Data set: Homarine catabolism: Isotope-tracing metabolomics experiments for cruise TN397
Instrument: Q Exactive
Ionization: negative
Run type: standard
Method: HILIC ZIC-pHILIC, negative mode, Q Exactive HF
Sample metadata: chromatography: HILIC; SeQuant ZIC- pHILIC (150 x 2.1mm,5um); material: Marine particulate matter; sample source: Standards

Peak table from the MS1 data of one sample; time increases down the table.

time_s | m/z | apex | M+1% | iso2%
1137 | 99.008 | 4.5e4 | - | -
1138 | 214.081 | 7.7e4 | - | -
1138 | 124.039 | 4.3e4 | - | -
1138 | 115.005 | 4.2e4 | - | -
1142 | 115.075 | 3.2e5 | - | -
1142 | 61.036 | 9.8e4 | - | -
1142 | 99.055 | 4.5e4 | - | -
1142 | 61.043 | 4.5e4 | - | -
1144 | 102.055 | 6.6e4 | - | -
1148 | 78.918 | 5.6e4 | - | -
1148 | 160.062 | 9.3e4 | - | -
1148 | 61.027 | 7.5e4 | - | -
1149 | 117.020 | 9.1e4 | - | -
1149 | 123.030 | 6.2e4 | - | -
1149 | 172.051 | 5.7e4 | - | -
1149 | 149.054 | 5.4e4 | - | -
1149 | 164.065 | 5.4e4 | - | -
1149 | 229.084 | 5.2e4 | - | -
1149 | 162.030 | 5.0e4 | - | -
1150 | 61.998 | 9.2e4 | - | -
1152 | 107.037 | 6.1e4 | - | -
1152 | 96.019 | 5.1e4 | - | -
1152 | 135.019 | 4.9e4 | - | -
1153 | 61.017 | 4.3e5 | - | -
1153 | 61.002 | 1.9e5 | - | -
1153 | 213.074 | 9.5e4 | - | -
1153 | 188.954 | 5.7e4 | - | -
1153 | 99.008 | 5.1e4 | - | -
1154 | 167.057 | 4.6e4 | - | -
1157 | 61.037 | 5.1e4 | - | -
1159 | 61.027 | 8.0e4 | - | -
1160 | 115.005 | 4.1e4 | - | -
1161 | 208.950 | 6.6e4 | - | -
1161 | 207.953 | 4.8e4 | - | -
1161 | 155.045 | 4.4e4 | - | -
1161 | 215.009 | 5.3e4 | - | -
1161 | 189.041 | 4.4e4 | - | -
1163 | 194.906 | 5.0e4 | - | -
1163 | 318.858 | 4.1e4 | - | -
1164 | 61.001 | 3.7e5 | - | -
